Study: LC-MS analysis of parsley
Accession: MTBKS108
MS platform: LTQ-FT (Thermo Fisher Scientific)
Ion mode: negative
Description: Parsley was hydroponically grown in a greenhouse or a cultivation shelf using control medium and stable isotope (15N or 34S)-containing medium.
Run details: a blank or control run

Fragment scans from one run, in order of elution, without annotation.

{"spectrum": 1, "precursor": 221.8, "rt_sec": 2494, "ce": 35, "mz": [175.0, 177.7, 179.0, 186.0, 203.8, 204.9, 222.1], "relInt": [3, 12, 2, 6, 100, 6, 5]}

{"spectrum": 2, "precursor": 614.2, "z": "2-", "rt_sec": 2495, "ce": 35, "mz": [452.3, 518.2, 529.0, 552.4, 567.9, 569.0, 571.7, 586.7, 591.8, 596.0, 605.3, 614.0, 631.8, 648.8], "relInt": [25, 25, 12, 31, 100, 87, 29, 39, 9, 46, 57, 54, 10, 50]}

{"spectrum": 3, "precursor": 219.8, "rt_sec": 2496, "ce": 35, "mz": [175.8, 201.1, 202.0, 203.2, 205.0, 219.7], "relInt": [5, 100, 52, 2, 3, 3]}

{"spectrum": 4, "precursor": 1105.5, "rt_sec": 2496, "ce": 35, "mz": [976.0, 1037.3, 1085.9, 1096.9], "relInt": [52, 89, 100, 45]}

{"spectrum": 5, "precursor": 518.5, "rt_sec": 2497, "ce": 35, "mz": [358.1, 371.9, 403.8, 423.1, 426.3, 428.2, 434.3, 460.3, 461.9, 474.1, 474.9, 500.1, 501.0, 518.7], "relInt": [7, 7, 15, 5, 5, 7, 14, 7, 3, 9, 6, 100, 44, 25]}

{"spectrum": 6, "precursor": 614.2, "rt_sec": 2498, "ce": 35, "mz": [453.7, 487.9, 540.1, 550.2, 557.8, 566.8, 567.8, 569.8, 570.8, 591.6, 595.8], "relInt": [15, 16, 11, 25, 16, 12, 53, 30, 42, 15, 100]}

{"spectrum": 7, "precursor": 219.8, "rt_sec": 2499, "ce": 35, "mz": [176.2, 201.1, 201.9, 219.9], "relInt": [2, 100, 63, 4]}

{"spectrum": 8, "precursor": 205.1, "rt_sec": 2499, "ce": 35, "mz": [161.0, 187.1], "relInt": [3, 100]}

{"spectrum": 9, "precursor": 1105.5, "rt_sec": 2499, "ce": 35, "mz": [744.0, 849.2, 854.1, 883.4, 894.3, 1086.2], "relInt": [4, 14, 4, 12, 25, 100]}

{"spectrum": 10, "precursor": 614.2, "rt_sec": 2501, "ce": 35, "mz": [399.8, 466.3, 517.7, 545.8, 566.9, 569.3, 569.9, 570.6, 577.7, 586.9, 595.9, 605.4, 613.9, 614.6], "relInt": [23, 42, 39, 23, 63, 100, 33, 34, 43, 40, 39, 26, 33, 50]}

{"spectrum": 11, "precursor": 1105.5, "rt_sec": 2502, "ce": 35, "mz": [974.0, 1085.8, 1087.2, 1088.5, 1096.1], "relInt": [26, 100, 50, 37, 32]}

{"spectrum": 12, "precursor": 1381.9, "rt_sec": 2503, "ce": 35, "mz": [1364.7], "relInt": [100]}

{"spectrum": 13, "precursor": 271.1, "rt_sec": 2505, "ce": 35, "mz": [170.9, 177.4, 205.4, 225.2, 226.3, 227.2, 243.1, 252.9], "relInt": [4, 2, 2, 100, 10, 3, 6, 34]}

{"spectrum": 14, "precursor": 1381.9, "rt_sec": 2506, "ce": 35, "mz": [1381.3], "relInt": [100]}

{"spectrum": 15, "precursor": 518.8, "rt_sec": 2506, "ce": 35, "mz": [223.3, 369.3, 403.1, 422.8, 427.4, 457.1, 473.0, 474.5, 475.5, 480.9, 482.4, 500.1, 501.1], "relInt": [17, 16, 50, 45, 34, 38, 100, 48, 17, 35, 29, 65, 24]}

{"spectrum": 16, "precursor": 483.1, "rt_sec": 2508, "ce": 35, "mz": [259.0, 271.3, 336.8, 364.5, 387.1, 394.5, 411.1, 411.9, 413.6, 415.1, 429.0, 437.0, 437.7, 438.9, 441.1, 443.7, 460.9, 463.9, 465.0, 466.1, 473.1, 474.3], "relInt": [40, 17, 16, 33, 25, 12, 22, 12, 40, 47, 49, 100, 29, 13, 22, 16, 36, 84, 98, 12, 36, 81]}

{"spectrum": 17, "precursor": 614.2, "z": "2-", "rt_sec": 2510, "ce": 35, "mz": [440.2, 466.3, 503.6, 516.1, 523.8, 540.3, 541.0, 547.2, 550.0, 551.4, 568.1, 578.5, 587.0, 591.0, 596.3, 597.1, 604.6], "relInt": [10, 26, 22, 17, 19, 50, 10, 26, 11, 38, 11, 100, 20, 20, 56, 73, 37]}

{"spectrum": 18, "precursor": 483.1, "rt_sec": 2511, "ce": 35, "mz": [190.9, 335.5, 358.2, 395.7, 410.9, 429.2, 436.9, 439.3, 440.3, 450.6, 456.1, 459.4, 460.4, 461.4, 465.2, 473.5, 480.5, 483.1], "relInt": [11, 6, 8, 18, 22, 10, 100, 16, 9, 30, 27, 18, 25, 76, 50, 30, 13, 13]}

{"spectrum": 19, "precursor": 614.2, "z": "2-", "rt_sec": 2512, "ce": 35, "mz": [467.6, 469.0, 551.5, 562.9, 567.8, 570.6, 578.1, 592.2, 595.7, 596.4, 597.7, 605.4, 616.9], "relInt": [43, 38, 15, 22, 100, 31, 5, 22, 21, 77, 41, 34, 21]}

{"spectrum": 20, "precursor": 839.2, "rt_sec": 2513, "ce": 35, "mz": [743.4, 753.6, 755.2, 757.6, 770.9, 792.8, 824.0, 830.7, 839.5], "relInt": [30, 33, 15, 19, 13, 79, 17, 100, 52]}

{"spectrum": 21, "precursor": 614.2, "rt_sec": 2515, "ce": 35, "mz": [399.1, 523.9, 532.9, 539.9, 540.7, 542.5, 565.9, 568.1, 568.7, 569.7, 570.4, 574.0, 576.7, 578.1, 579.3, 595.4, 596.3, 597.0, 600.1, 603.5, 614.2], "relInt": [16, 39, 22, 12, 10, 8, 14, 13, 30, 50, 6, 8, 11, 32, 9, 100, 12, 31, 9, 30, 9]}

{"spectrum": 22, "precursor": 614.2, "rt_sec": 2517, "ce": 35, "mz": [411.8, 467.9, 499.4, 505.8, 539.8, 543.1, 554.2, 556.2, 558.1, 558.9, 567.9, 584.4, 592.1, 595.6, 596.7, 604.7, 613.9], "relInt": [47, 50, 30, 39, 41, 31, 56, 29, 18, 16, 36, 70, 12, 14, 14, 100, 41]}

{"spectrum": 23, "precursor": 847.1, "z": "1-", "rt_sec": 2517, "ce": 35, "mz": [325.0, 340.1, 627.3, 702.0, 735.5, 786.4, 816.4, 825.0, 828.6, 829.4, 830.7], "relInt": [24, 25, 28, 48, 12, 47, 40, 100, 68, 32, 34]}

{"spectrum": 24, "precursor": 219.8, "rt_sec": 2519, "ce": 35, "mz": [176.1, 201.2, 202.1], "relInt": [2, 100, 48]}

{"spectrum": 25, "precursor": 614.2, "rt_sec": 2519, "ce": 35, "mz": [263.3, 328.0, 363.8, 426.8, 478.8, 483.9, 503.6, 522.0, 524.4, 529.0, 531.1, 532.0, 539.2, 546.3, 567.7, 572.9, 578.2, 591.1, 592.2, 594.9, 596.7, 614.2], "relInt": [64, 16, 36, 21, 22, 58, 46, 17, 21, 23, 100, 24, 17, 22, 98, 17, 55, 32, 35, 39, 78, 19]}

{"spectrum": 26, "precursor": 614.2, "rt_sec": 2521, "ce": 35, "mz": [257.0, 516.2, 524.0, 567.8, 568.5, 569.3, 570.5, 578.1, 591.9, 592.9, 595.2, 595.9, 597.0, 602.5], "relInt": [8, 19, 44, 14, 29, 51, 100, 33, 70, 19, 15, 42, 30, 54]}

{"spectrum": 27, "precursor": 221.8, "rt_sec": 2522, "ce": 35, "mz": [124.3, 176.9, 203.8, 221.8], "relInt": [4, 12, 100, 9]}

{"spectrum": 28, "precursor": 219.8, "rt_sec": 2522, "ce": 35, "mz": [175.0, 175.8, 201.1, 201.9, 203.1, 220.0], "relInt": [3, 3, 100, 36, 4, 4]}

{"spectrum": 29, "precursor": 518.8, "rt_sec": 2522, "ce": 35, "mz": [245.3, 323.3, 385.1, 385.9, 400.9, 430.9, 431.9, 437.2, 456.4, 473.3, 474.0, 475.0, 476.3, 481.8, 482.5, 483.3, 497.3, 500.4, 501.2, 505.1, 509.4], "relInt": [7, 9, 16, 19, 7, 16, 6, 10, 8, 100, 4, 15, 5, 7, 4, 54, 16, 83, 23, 18, 11]}

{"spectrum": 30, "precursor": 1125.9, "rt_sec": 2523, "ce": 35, "mz": [622.1, 750.4, 1061.9, 1096.6, 1099.2, 1104.5], "relInt": [44, 100, 77, 52, 33, 88]}
